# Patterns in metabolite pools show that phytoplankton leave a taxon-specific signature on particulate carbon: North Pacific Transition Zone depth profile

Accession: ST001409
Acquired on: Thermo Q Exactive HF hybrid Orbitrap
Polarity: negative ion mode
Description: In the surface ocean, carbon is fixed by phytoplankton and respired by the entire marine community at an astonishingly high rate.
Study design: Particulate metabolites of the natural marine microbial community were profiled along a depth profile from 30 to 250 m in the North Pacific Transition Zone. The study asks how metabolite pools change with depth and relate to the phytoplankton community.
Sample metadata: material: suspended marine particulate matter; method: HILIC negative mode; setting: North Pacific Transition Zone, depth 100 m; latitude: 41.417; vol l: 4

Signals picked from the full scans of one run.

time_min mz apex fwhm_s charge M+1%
20.31 100.039 1.2e5 20 - -
20.33 121.051 2.5e5 7 - -
20.33 161.046 1.6e5 15 - -
20.33 138.067 1.6e5 5 - -
20.34 256.891 1.9e5 122 - -
20.34 258.883 1.4e5 50 - -
20.34 118.903 1.1e5 14 - -
20.38 97.972 1.4e5 22 - -
20.38 119.024 1.1e5 8 - -
20.38 285.879 1.0e5 6 - -
20.39 116.906 1.7e5 12 - -
20.39 87.019 8.8e4 9 - -
20.41 135.944 4.3e5 8 - -
20.41 61.027 3.3e5 18 - -
20.41 216.830 9.7e4 10 - -
20.42 61.036 3.4e5 83 - -
20.42 199.170 1.9e5 10 - -
20.42 157.015 1.4e5 31 - -
20.42 206.047 8.3e4 11 - -
20.44 171.139 1.7e5 56 - -
20.47 65.013 3.4e5 6 - -
20.47 60.957 3.2e5 15 - -
20.48 61.018 4.0e5 28 - -
20.48 61.027 3.7e5 18 - -
20.48 139.006 1.3e5 43 - -
20.50 227.554 2.2e5 29 - -
20.52 249.977 1.9e5 40 - -
20.52 61.009 1.6e5 15 - -
20.52 221.801 1.1e5 8 - -
20.53 61.002 3.9e5 9 - -
20.53 223.798 1.1e5 6 - -
20.55 80.011 1.5e5 16 - -
20.58 60.976 1.4e5 7 - -
20.58 192.910 1.2e5 18 - -
20.59 177.078 1.2e5 8 - -
20.61 235.905 1.9e5 10 - -
20.63 93.008 1.4e5 12 - -
20.63 149.009 1.3e5 10 - -
20.63 213.073 1.0e5 21 - -
20.64 131.036 3.8e5 14 - -
20.64 118.040 3.7e5 14 - -
20.64 171.067 2.4e5 12 - -
20.64 202.073 1.4e5 11 - -
20.64 143.071 1.3e5 19 - -
20.66 122.035 3.5e5 13 - -
20.66 166.957 2.1e5 30 - -
20.66 162.067 1.9e5 17 - -
20.66 60.974 1.8e5 39 - -
20.66 116.906 1.8e5 18 - -
20.66 288.887 1.4e5 24 - -
20.67 227.557 2.1e5 15 - -
20.67 152.046 1.8e5 8 - -
20.67 66.009 1.8e5 10 - -
20.69 61.004 2.3e5 41 - -
20.69 127.896 2.0e5 22 - -
20.70 216.830 1.0e5 11 - -
20.72 107.043 1.8e5 22 - -
20.72 96.008 1.5e5 19 - -
20.72 107.933 1.0e5 8 - -
20.75 60.976 1.6e5 6 - -
20.75 192.910 1.3e5 11 - -
20.77 111.055 1.4e5 24 - -
20.78 60.957 2.9e5 8 - -
20.81 61.010 2.0e5 27 - -
20.81 118.903 1.2e5 12 - -
20.81 296.884 9.2e4 9 - -
20.83 223.798 1.4e5 10 - -
20.83 273.284 8.7e4 10 - -
20.85 226.054 1.2e5 7 - -
20.86 91.039 1.4e5 10 - -
20.89 60.948 4.3e5 124 - -
20.89 147.067 2.4e5 21 - -
20.89 60.974 2.4e5 33 - -
20.89 113.035 1.7e5 18 - -
20.91 116.934 4.3e5 31 - -
20.91 61.027 3.4e5 40 - -
20.91 255.901 1.8e5 8 - -
20.92 97.972 1.1e5 8 - -
20.94 100.039 9.8e4 8 - -
20.96 60.974 2.5e5 8 - -
20.96 121.040 1.5e5 22 - -
20.96 157.015 1.5e5 40 - -
20.96 61.009 1.4e5 5 - -
20.96 235.905 1.2e5 16 - -
20.97 149.009 1.1e5 8 - -
20.97 388.835 1.0e5 12 - -
21.02 192.910 1.1e5 9 - -
21.03 137.035 1.6e5 39 - -
21.05 163.062 3.5e5 23 - -
21.05 227.558 2.1e5 16 - -
21.05 111.019 2.1e5 18 - -
21.05 99.019 2.0e5 36 - -
21.08 160.051 1.5e5 6 - -
21.08 119.024 1.1e5 14 - -
21.08 201.078 9.8e4 8 - -
21.10 134.035 4.5e5 10 - -
21.10 173.046 1.5e5 13 - -
21.10 166.062 1.2e5 11 - -
21.10 97.972 9.8e4 7 - -
21.10 146.072 9.1e4 8 - -
21.11 61.005 1.6e5 17 - -
21.13 125.035 2.2e5 21 - -
21.13 114.019 1.7e5 35 - -
21.13 288.887 1.7e5 22 - -
21.13 249.977 1.6e5 30 - -
21.13 96.008 1.3e5 17 - -
21.13 213.073 1.2e5 8 - -
21.14 226.054 1.6e5 14 - -
21.16 105.045 4.0e5 5 - -
21.16 171.067 3.2e5 18 - -
21.16 107.043 2.5e5 17 - -
21.16 177.078 1.7e5 13 - -
21.16 149.046 1.5e5 27 - -
21.16 189.078 1.5e5 12 - -
21.18 262.908 3.2e5 98 - -
21.19 171.139 1.8e5 42 - -
21.19 61.009 1.7e5 21 - -
21.22 125.899 4.3e5 58 - -
21.22 255.901 1.6e5 24 - -
21.24 61.027 3.3e5 11 - -
21.24 196.936 1.5e5 73 - -
21.24 223.798 1.3e5 19 - -
21.25 61.010 2.0e5 8 - -
21.25 60.974 1.7e5 7 - -
21.25 136.862 1.0e5 8 - -
21.25 322.863 9.1e4 8 - -
21.27 101.035 1.6e5 35 - -
21.29 167.057 1.3e5 14 - -
21.32 149.046 1.6e5 21 - -
21.32 164.046 1.3e5 10 - -
21.32 84.019 1.1e5 8 - -
21.33 107.933 9.9e4 20 - -
21.33 224.906 9.4e4 8 - -
21.36 66.009 3.4e5 8 - -
21.36 65.997 2.7e5 8 - -
21.36 111.055 1.8e5 26 - -
21.36 139.006 1.6e5 15 - -
21.38 82.029 4.0e5 34 - -
21.38 226.054 1.5e5 19 - -
21.38 114.019 1.4e5 18 - -
21.39 199.170 1.5e5 20 - -
21.39 137.035 1.4e5 15 - -
21.41 93.008 2.7e5 16 - -
21.41 121.040 2.3e5 24 - -
21.41 140.046 1.3e5 6 - -
21.44 61.027 3.1e5 10 - -
21.44 127.896 2.2e5 58 - -
21.44 288.888 1.8e5 22 - -
21.44 60.974 1.7e5 26 - -
21.47 133.051 4.1e5 5 - -
21.47 130.040 3.7e5 8 - -
21.47 119.024 2.6e5 8 - -
21.47 133.040 2.5e5 7 - -
21.47 162.067 2.4e5 9 - -
21.47 186.078 1.9e5 34 - -
21.47 177.078 1.7e5 13 - -
21.49 112.998 9.7e4 9 - -
21.54 60.957 3.5e5 36 - -
21.54 61.018 3.1e5 9 - -
21.54 328.880 2.9e5 35 - -
21.54 97.972 1.6e5 20 - -
21.55 138.067 2.4e5 8 - -
21.55 244.906 2.0e5 23 - -
21.55 249.977 1.3e5 16 - -
21.57 223.798 1.2e5 14 - -
21.58 344.854 1.1e5 17 - -
21.60 204.913 1.7e5 18 - -
21.60 96.008 8.1e4 6 - -
21.61 61.027 3.5e5 5 - -
21.61 61.004 2.1e5 8 - -
21.63 394.852 2.2e5 31 - -
21.63 116.959 1.2e5 8 - -
21.63 372.861 1.1e5 9 - -
21.66 410.826 1.4e5 9 - -
21.68 61.027 3.4e5 14 - -
21.68 171.139 1.5e5 19 - -
21.69 61.009 1.5e5 27 - -
21.69 139.006 1.3e5 22 - -
21.71 107.933 1.1e5 24 - -
21.72 310.878 2.3e5 18 - -
21.72 350.871 2.2e5 24 - -
21.74 61.018 4.1e5 16 - -
21.74 311.892 2.0e5 18 - -
21.74 291.896 2.0e5 19 - -
21.74 434.845 1.3e5 14 - -
21.76 397.861 1.6e5 14 - -
21.77 60.974 2.0e5 14 - -
21.79 364.874 1.5e5 15 - -
21.79 375.870 1.1e5 7 - -
21.79 118.903 1.1e5 27 - -
21.80 417.857 1.3e5 8 - -
21.82 416.843 3.3e5 12 - -
21.82 355.874 3.0e5 12 - -
21.82 227.557 2.1e5 16 - -
21.82 344.878 2.0e5 15 - -
21.85 125.900 3.9e5 11 - -
21.85 61.005 2.0e5 8 - -
21.85 160.949 1.7e5 18 - -
21.85 405.847 1.2e5 17 - -
21.87 506.833 1.7e5 13 - -
21.88 60.957 3.0e5 31 - -
21.88 612.798 2.7e5 8 - -
21.88 139.975 1.5e5 14 - -
21.88 98.973 7.5e4 7 - -
21.90 347.887 3.9e5 10 - -
21.90 134.864 3.2e5 15 - -
21.90 408.856 2.2e5 11 - -
21.91 61.010 2.3e5 18 - -
21.93 367.883 3.3e5 11 - -
21.93 249.977 1.1e5 13 - -
21.94 484.852 1.6e5 17 - -
